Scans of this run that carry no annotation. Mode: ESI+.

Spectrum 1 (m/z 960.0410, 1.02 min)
417.803  80
882.603  86
908.595  91
914.573  98
916.265  100

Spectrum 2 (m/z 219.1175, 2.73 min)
105.032  18
128.032  36
129.047  29
133.100  23
134.958  18
136.953  25
140.167  27
141.087  18
141.996  23
144.053  29
144.072  22
146.056  22
149.056  28
155.026  27
155.093  33
160.077  19
161.094  26
162.976  26
163.076  19
167.038  27
169.938  19
172.932  18
174.057  28
175.109  29
178.945  25
179.065  21
180.897  19
187.062  21
194.935  24
196.950  21
199.022  21
200.144  19
203.076  20
215.060  23
217.107  100

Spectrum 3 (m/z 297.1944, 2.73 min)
119.090  15
123.078  22
128.070  13
133.098  16
139.144  12
143.086  17
151.109  15
152.122  12
161.096  15
162.971  13
163.074  48
166.927  13
167.068  24
171.087  12
173.058  12
175.107  13
184.065  14
184.082  14
191.068  12
205.087  18
207.055  14
219.097  100
220.109  19
223.095  89
224.102  27
235.064  12
236.981  12
237.110  13
239.128  32
249.114  15
251.094  14
257.245  38
266.150  13
275.315  12
281.250  13
295.118  12

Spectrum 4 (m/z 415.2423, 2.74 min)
127.072  7
128.066  8
132.058  9
142.980  8
145.103  8
147.042  7
162.991  10
179.073  10
186.833  7
193.078  8
197.078  9
199.030  9
211.066  7
219.030  8
219.098  100
220.102  19
234.086  8
237.107  12
238.116  7
241.113  7
269.129  11
289.085  9
309.171  7
317.134  7
318.026  8
325.168  8
338.135  9
353.107  9
359.184  7
377.106  7
379.025  7
392.190  10
396.197  7
401.096  8
413.158  9
413.264  23

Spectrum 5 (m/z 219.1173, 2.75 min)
105.069  27
108.993  27
109.101  31
128.057  28
128.955  27
129.074  35
133.062  29
135.055  23
137.060  25
137.093  22
144.043  24
144.089  24
150.020  26
152.969  30
152.986  24
159.009  28
159.080  32
159.964  24
160.007  23
160.057  23
161.068  32
162.981  32
163.110  25
164.963  22
165.091  23
171.058  32
174.057  31
175.051  27
175.074  26
177.068  32
189.065  24
191.142  22
194.122  33
196.961  23
213.054  30
217.105  100

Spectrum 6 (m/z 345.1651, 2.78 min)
128.064  25
133.082  21
133.100  20
137.061  20
139.113  22
145.065  27
149.095  28
152.962  23
154.063  34
159.079  28
163.072  33
169.047  22
179.084  28
184.069  40
193.103  21
197.117  38
207.098  30
209.117  55
223.133  31
231.142  26
247.171  22
248.142  32
249.146  30
251.126  32
253.145  21
253.189  22
255.130  21
261.016  21
265.072  22
265.142  27
267.089  21
269.148  21
271.091  21
275.130  21
277.068  23
343.120  100

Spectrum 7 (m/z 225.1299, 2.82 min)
105.073  8
109.065  3
111.042  3
115.052  6
117.068  3
120.954  3
121.063  6
121.098  3
123.117  3
125.056  4
135.080  19
136.081  5
137.060  4
145.063  3
147.078  7
149.058  10
152.119  3
163.075  76
163.108  5
163.943  3
164.077  10
165.050  4
168.041  3
179.076  3
181.084  4
183.136  4
191.070  41
192.048  3
192.076  7
193.077  3
193.109  3
195.103  7
205.118  4
207.139  3
223.096  100
223.133  5

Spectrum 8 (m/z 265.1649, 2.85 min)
95.053  24
105.032  25
105.068  44
107.072  21
117.066  36
127.005  23
136.090  22
143.086  24
145.103  23
145.898  23
149.096  32
155.085  27
157.094  27
161.063  24
163.080  40
168.094  28
169.101  43
177.090  100
187.075  45
188.114  22
193.085  32
195.066  26
205.126  39
206.090  26
215.104  50
219.059  33
227.146  23
233.117  33
235.091  27
236.095  36
245.153  34
247.129  43
248.135  28
263.085  31
263.124  91
263.149  32

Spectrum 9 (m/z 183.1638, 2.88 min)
87.030  9
97.973  7
102.999  6
109.066  9
114.952  11
119.084  8
120.060  9
121.074  8
123.084  8
125.030  9
125.061  8
131.092  7
137.056  9
137.100  6
139.008  8
139.113  13
141.059  11
141.094  9
141.957  6
142.961  8
143.928  7
145.110  6
147.078  7
151.072  8
154.123  10
155.051  6
156.138  100
156.938  7
157.141  13
158.142  7
159.961  7
163.026  8
163.111  8
165.089  20
172.114  10
181.121  7

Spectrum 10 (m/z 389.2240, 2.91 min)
105.066  9
107.055  10
121.063  7
121.118  7
136.971  14
149.022  16
150.142  9
151.109  9
151.979  7
175.110  8
178.119  13
185.075  7
185.117  9
195.102  7
204.079  8
205.085  11
205.130  100
206.136  21
224.102  9
229.161  8
233.134  8
234.110  8
249.076  7
255.197  7
256.145  8
265.155  7
285.078  8
297.097  8
301.141  8
310.141  8
314.142  8
326.188  9
343.161  9
371.180  11
383.190  8
387.174  21

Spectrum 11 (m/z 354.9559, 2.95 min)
95.088  31
109.105  23
117.068  22
128.075  23
135.083  26
144.086  23
154.067  25
157.063  23
159.087  22
165.052  26
175.117  30
183.082  23
191.145  23
194.128  31
209.053  24
209.116  24
219.101  26
221.114  39
225.127  23
229.047  22
233.079  24
245.992  29
254.095  23
275.003  25
277.142  26
295.125  22
304.046  23
326.106  23
327.084  23
329.168  23
335.160  31
352.151  37
352.930  100
353.156  74
353.188  48
353.224  59

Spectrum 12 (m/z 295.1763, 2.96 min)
81.951  25
101.021  24
133.073  29
135.082  25
137.035  26
137.058  77
141.055  39
142.122  25
145.064  43
154.947  25
160.132  52
161.096  32
163.077  46
167.102  25
167.924  25
191.062  29
191.109  33
205.124  25
207.101  34
217.085  33
217.123  31
221.114  44
223.098  42
231.142  55
247.205  25
251.090  40
254.073  25
259.133  30
260.136  25
261.149  46
263.121  67
265.106  48
282.865  25
293.134  100
293.172  45
293.245  91

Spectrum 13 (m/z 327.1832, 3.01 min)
117.072  45
133.085  52
135.078  46
143.083  47
149.062  48
150.101  46
157.110  60
158.004  46
159.102  54
163.080  48
163.111  74
173.098  79
177.088  91
179.108  47
187.078  54
195.066  46
200.076  59
207.098  48
215.081  48
215.146  56
219.099  100
231.141  48
233.116  64
235.101  50
245.127  46
251.125  70
271.170  64
281.179  46
289.176  59
291.196  93
294.274  47
305.144  46
307.194  94
309.195  47
311.203  70
325.194  98

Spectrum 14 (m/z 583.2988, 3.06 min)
186.086  2
193.998  2
209.116  2
224.060  2
227.070  3
228.075  12
229.081  3
251.142  2
253.088  2
257.079  41
258.079  12
259.091  2
273.109  3
279.076  2
279.124  2
281.188  2
286.116  4
287.137  3
289.142  2
295.153  7
296.153  4
301.141  8
302.137  3
303.119  100
304.123  17
305.132  9
316.040  3
321.138  5
327.155  3
331.679  3
361.118  2
365.108  2
375.135  2
397.125  2
428.665  3
449.126  3

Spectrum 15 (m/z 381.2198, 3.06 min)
133.073  8
138.069  7
145.105  7
151.119  7
153.057  5
157.068  5
157.115  5
161.097  6
166.080  7
172.117  6
175.039  6
181.119  6
183.104  6
218.083  10
219.099  11
221.077  6
225.050  8
228.082  10
229.073  9
232.142  6
241.083  6
257.078  12
258.073  7
260.056  5
265.147  8
267.124  16
279.086  6
281.069  5
301.140  8
303.122  100
303.161  9
304.121  14
321.166  5
329.176  10
330.191  7
337.900  12

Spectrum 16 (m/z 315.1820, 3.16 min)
101.003  23
119.081  19
123.080  24
141.057  20
145.101  36
151.076  24
157.070  23
167.084  21
168.071  19
177.098  33
177.167  22
180.085  29
183.083  20
185.097  21
187.073  21
206.089  22
207.061  22
208.128  20
224.103  41
225.077  19
230.085  27
231.167  22
237.138  20
239.109  23
247.168  21
257.076  39
257.099  21
260.246  28
263.168  21
269.147  23
271.092  35
285.728  19
297.196  19
299.163  19
299.202  24
313.178  100

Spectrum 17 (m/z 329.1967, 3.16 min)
110.066  9
117.066  8
119.084  11
131.049  8
135.081  14
135.117  10
151.076  8
156.055  11
157.073  10
157.115  8
158.037  9
163.076  35
166.126  8
173.129  11
185.133  10
185.154  9
187.071  8
194.101  8
195.083  8
195.122  8
203.109  8
223.095  100
224.102  29
229.083  8
235.144  8
237.103  8
253.062  17
253.131  9
269.106  10
289.109  9
293.211  13
295.162  9
297.194  9
301.184  9
309.213  8
327.150  55

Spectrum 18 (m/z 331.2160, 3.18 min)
105.074  9
107.048  13
111.100  9
117.071  10
129.069  9
135.079  12
135.136  12
149.098  9
151.116  14
161.062  10
163.073  27
165.099  9
175.157  9
176.117  9
184.121  9
185.092  9
188.063  9
191.073  11
193.098  11
202.171  10
219.135  10
223.096  100
224.098  12
233.156  9
245.118  13
251.123  13
253.075  10
253.155  9
266.937  9
269.199  11
297.189  15
313.171  18
314.185  12
316.191  9
329.132  11
329.172  14

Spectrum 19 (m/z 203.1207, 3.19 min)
97.023  47
105.065  37
113.960  42
115.051  40
122.097  36
127.111  37
131.087  48
132.113  65
141.026  65
141.938  48
143.083  35
145.100  46
147.001  40
147.081  97
148.084  44
149.033  50
154.084  74
157.099  53
159.080  45
159.110  36
160.055  41
164.063  51
167.005  35
170.071  45
173.095  45
174.089  50
175.011  39
175.150  53
177.130  39
178.117  100
180.077  46
187.111  47
199.031  35
201.063  37
201.084  46
201.165  35

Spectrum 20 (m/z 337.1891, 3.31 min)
129.032  6
135.040  9
135.075  10
136.048  7
137.020  25
149.061  10
149.097  7
152.045  6
164.047  7
166.062  10
177.052  69
178.053  6
179.067  40
191.068  100
193.082  11
202.072  5
207.096  7
221.116  8
230.130  5
247.128  11
249.073  27
251.091  7
261.148  12
265.109  6
291.085  6
297.098  6
299.209  11
303.156  59
304.159  8
305.170  14
319.147  6
321.167  13
322.170  7
335.135  10
335.183  11
335.215  10

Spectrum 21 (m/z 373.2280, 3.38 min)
99.855  15
105.070  14
145.097  19
189.090  24
190.095  13
191.067  80
192.074  37
193.102  18
203.143  18
205.085  16
219.093  15
225.128  13
228.142  18
229.123  33
231.097  26
239.181  13
246.123  20
258.154  15
268.139  16
269.151  17
275.122  21
285.142  23
286.155  69
287.127  18
287.156  19
297.190  17
309.138  19
315.145  19
327.152  100
328.156  14
331.188  14
348.101  13
355.109  14
355.187  61
371.182  39
371.295  13

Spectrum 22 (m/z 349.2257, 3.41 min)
107.087  14
132.061  15
133.062  29
133.100  19
159.076  27
160.131  16
161.095  16
165.051  82
166.057  21
170.077  15
181.082  15
186.138  15
192.108  16
203.107  15
205.085  21
207.099  30
213.140  17
215.105  15
219.093  32
220.105  51
221.088  15
231.131  21
233.118  24
235.170  17
247.135  15
260.148  19
261.113  41
270.340  15
297.190  25
313.186  21
316.196  15
331.188  24
332.193  18
333.209  29
347.182  100
347.236  18

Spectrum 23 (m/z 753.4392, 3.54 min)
151.033  8
167.081  10
169.015  7
171.039  5
179.002  5
189.099  7
191.070  27
198.100  5
199.072  6
205.091  6
210.048  6
215.076  6
223.144  6
231.099  8
233.071  6
237.041  6
239.100  9
243.112  5
245.115  6
281.109  7
284.143  5
285.112  10
285.147  10
325.140  9
343.151  24
373.207  7
386.123  7
389.191  100
390.201  23
391.205  12
394.166  6
405.182  5
407.103  6
411.174  12
508.690  6
751.407  13

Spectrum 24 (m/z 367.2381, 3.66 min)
101.116  6
131.086  6
135.079  6
145.101  13
162.101  9
179.067  6
181.086  7
191.106  8
195.095  18
205.086  6
207.099  100
208.104  17
209.084  6
221.115  25
233.111  7
234.118  6
237.073  15
239.156  6
247.094  9
247.134  7
249.109  12
277.105  9
279.119  11
283.134  5
285.156  6
287.167  6
291.194  6
292.207  5
300.135  7
317.199  8
318.211  7
331.187  6
333.204  35
334.208  12
365.148  6
365.206  8

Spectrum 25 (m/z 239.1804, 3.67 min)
46.005  18
102.016  31
105.072  22
110.977  27
111.043  19
119.041  32
121.060  20
121.101  33
133.032  26
136.045  27
145.976  24
150.126  33
151.012  27
162.973  32
165.164  18
167.057  30
174.142  22
175.023  18
177.075  23
177.143  22
190.091  26
193.099  24
193.127  32
194.093  19
196.103  24
200.083  23
204.089  24
205.102  18
205.989  29
206.104  26
220.099  21
220.997  27
237.150  100

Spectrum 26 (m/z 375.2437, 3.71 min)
131.088  12
133.102  11
140.078  13
145.855  10
165.086  10
189.126  14
190.093  13
191.067  100
192.074  20
207.059  14
207.139  10
213.163  10
228.114  13
229.113  12
230.200  10
231.095  15
239.159  13
245.110  16
246.121  58
247.022  10
247.123  10
247.162  10
263.116  15
267.139  10
271.162  14
275.124  12
285.110  12
285.224  12
287.125  63
288.124  36
289.167  13
339.182  14
341.208  13
357.199  27
359.214  11
373.197  26

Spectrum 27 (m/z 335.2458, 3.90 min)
117.069  34
127.043  17
131.090  27
133.104  16
136.865  16
137.143  16
144.085  26
145.101  32
149.096  16
157.109  25
159.114  20
161.128  19
167.072  16
179.140  22
183.111  22
191.144  23
194.129  22
217.124  16
219.136  19
223.098  23
227.187  16
231.132  20
236.155  17
237.168  27
238.164  20
245.155  52
246.156  17
287.147  21
288.144  18
297.181  27
299.202  45
301.217  24
305.152  17
315.192  44
317.210  22
333.204  100

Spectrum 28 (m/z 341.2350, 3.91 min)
96.052  6
108.053  6
111.116  7
123.027  7
127.005  10
127.071  6
129.064  8
145.017  10
146.021  5
149.099  11
158.995  6
162.104  7
163.026  11
167.083  5
173.135  6
181.096  6
185.096  6
204.009  7
219.055  6
233.067  9
236.152  57
236.266  6
239.052  6
239.172  8
245.077  7
245.157  100
254.170  7
262.162  7
276.212  6
277.159  6
293.175  6
301.133  8
302.135  8
319.143  14
339.133  6
339.181  13

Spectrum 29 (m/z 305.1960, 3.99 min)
109.100  6
135.079  17
148.992  6
149.135  6
152.081  6
154.043  7
155.109  7
165.069  7
166.063  6
176.080  100
177.083  7
183.118  6
187.017  6
191.072  8
201.167  6
205.085  10
208.067  7
213.122  11
215.158  7
217.084  32
218.082  7
229.158  8
231.107  6
247.072  9
247.127  18
256.131  6
259.047  6
266.145  6
267.212  6
276.285  6
281.089  6
284.217  6
303.098  6
303.124  10
303.152  16
303.184  7

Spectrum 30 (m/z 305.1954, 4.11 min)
99.079  5
102.054  5
105.070  5
109.064  5
121.024  8
133.106  7
139.042  5
151.042  5
165.051  6
165.113  5
167.105  5
175.144  5
176.084  8
183.132  5
192.107  5
204.202  5
206.125  5
208.065  5
216.137  5
217.083  100
218.085  17
219.084  5
219.131  5
223.126  5
229.155  17
232.148  5
239.055  8
240.127  5
247.134  5
247.170  7
261.143  5
264.195  5
277.139  5
288.166  13
301.212  6
303.135  7

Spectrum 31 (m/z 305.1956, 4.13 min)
105.066  4
121.027  5
121.086  5
136.053  4
136.989  4
138.123  5
140.142  4
142.118  5
165.090  5
165.999  5
173.056  4
177.055  4
179.093  5
184.952  4
189.099  4
192.107  4
206.127  4
210.108  4
215.082  4
216.046  4
216.085  4
217.083  100
218.086  14
219.084  4
219.199  4
222.049  5
223.064  7
229.160  6
247.172  5
260.112  4
261.156  4
264.194  4
269.127  4
287.160  6
288.164  8
303.115  6

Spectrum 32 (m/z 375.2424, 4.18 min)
93.070  9
106.070  8
118.074  10
123.080  9
128.064  11
132.098  8
143.066  8
149.066  10
149.094  10
155.104  10
157.166  9
161.134  10
163.076  12
169.105  9
175.115  13
186.096  11
187.116  9
191.067  42
192.072  9
195.078  10
205.084  13
207.061  19
209.068  9
220.141  11
231.101  8
237.111  43
238.122  9
244.140  9
245.083  9
257.120  9
285.029  9
285.107  33
309.135  9
356.070  10
373.104  100
373.198  37

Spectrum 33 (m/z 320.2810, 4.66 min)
111.079  43
112.076  42
123.120  43
137.133  43
165.054  43
172.071  46
188.148  42
201.129  47
201.160  43
203.143  40
205.119  47
215.184  42
230.140  50
231.216  50
234.171  51
239.160  53
243.100  42
247.165  41
250.865  43
252.172  41
253.178  44
257.196  74
258.078  59
258.179  49
263.162  52
265.143  41
269.196  42
275.102  46
275.205  47
283.205  41
296.191  59
300.277  57
302.097  43
317.210  100
317.235  65
318.206  71

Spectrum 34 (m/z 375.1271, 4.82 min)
103.054  8
130.918  7
144.090  9
149.057  9
151.006  8
151.098  9
163.075  16
164.041  11
169.081  8
179.136  8
187.110  9
190.097  7
191.031  8
191.066  18
192.067  9
197.130  10
205.097  9
211.149  7
215.088  8
223.096  100
224.098  21
225.099  7
227.167  7
233.115  7
247.140  14
249.990  8
252.136  28
267.264  8
274.189  9
293.175  9
305.104  8
335.181  10
355.257  8
361.049  8
373.102  24
373.197  9

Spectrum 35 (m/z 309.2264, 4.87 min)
90.089  6
121.067  7
125.020  7
125.091  5
137.057  6
139.110  6
139.126  5
149.096  42
150.092  22
153.077  5
155.110  6
161.060  5
166.097  32
167.102  12
175.878  5
179.099  5
185.109  5
191.105  6
194.113  6
195.104  8
206.087  5
206.922  8
207.098  100
208.101  10
235.132  8
251.201  9
257.143  5
264.037  7
268.230  7
282.774  6
291.192  11
292.205  6
297.066  6
297.697  5
307.158  5
307.192  10

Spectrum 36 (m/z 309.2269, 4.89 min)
76.042  4
107.085  4
107.101  4
112.080  4
131.082  4
139.112  8
148.086  6
149.029  4
149.093  64
150.097  10
156.959  4
158.123  4
166.061  4
166.096  19
198.079  4
206.030  4
207.099  100
208.105  13
211.064  5
212.133  4
215.176  4
222.113  8
230.890  5
233.184  9
234.194  5
239.160  5
250.214  4
268.058  4
268.228  9
275.197  7
289.178  7
291.193  13
292.195  6
292.223  6
303.053  4
307.162  9

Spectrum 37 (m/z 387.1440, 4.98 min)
121.104  14
145.102  12
149.022  11
159.083  11
162.102  12
164.079  10
167.001  10
173.131  51
174.135  10
177.107  11
179.110  11
185.131  10
202.138  10
205.086  19
207.100  29
209.141  10
214.094  11
217.089  11
233.115  11
237.112  55
238.111  18
243.094  18
256.072  14
258.098  10
263.164  18
273.113  17
279.158  10
296.205  12
308.196  10
309.203  100
310.206  26
325.183  14
359.248  12
385.152  14
385.228  19
385.285  10

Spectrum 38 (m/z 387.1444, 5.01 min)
119.015  25
121.067  23
159.991  22
163.071  22
163.112  25
166.038  28
177.134  23
181.091  24
182.092  28
187.104  24
191.072  21
201.125  31
202.135  21
203.067  23
206.087  23
207.071  22
207.100  38
207.140  22
231.141  22
237.112  38
242.068  30
245.062  26
247.032  30
251.055  21
255.062  27
255.082  25
266.153  62
280.163  25
288.174  22
291.185  28
295.025  22
301.141  28
307.183  37
309.203  100
310.210  38
338.168  22

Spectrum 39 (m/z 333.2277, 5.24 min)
76.999  7
109.050  7
115.075  6
116.991  14
121.027  6
133.939  6
136.077  7
140.140  6
141.067  7
150.971  6
164.078  14
166.980  6
171.117  8
174.058  7
175.111  9
176.104  6
177.056  7
180.105  9
192.135  8
201.047  8
205.086  8
206.115  100
222.105  6
245.113  9
267.081  6
270.917  7
275.199  10
278.104  6
279.181  6
289.216  7
292.233  8
313.178  12
315.187  9
318.239  10
331.184  7
331.223  6

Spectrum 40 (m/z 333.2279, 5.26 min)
118.993  5
121.067  10
134.035  5
135.116  5
136.068  6
145.023  5
150.078  6
158.041  5
164.078  10
164.140  5
175.108  20
180.099  6
191.144  7
193.084  12
205.086  10
205.105  11
206.114  100
210.092  7
231.001  5
240.183  7
242.288  6
243.954  6
245.117  7
248.137  7
255.123  5
271.162  5
275.204  5
275.228  5
276.210  5
281.263  6
292.228  8
313.173  5
318.237  11
331.172  7
331.227  5
331.269  6

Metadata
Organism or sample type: Cyanobacteria
Mass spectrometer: maXis
Preparation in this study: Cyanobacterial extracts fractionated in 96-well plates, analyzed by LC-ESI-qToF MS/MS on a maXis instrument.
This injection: method: LC-ESI-qToF MS/MS, maXis
Study: Cyanobacteria
MassIVE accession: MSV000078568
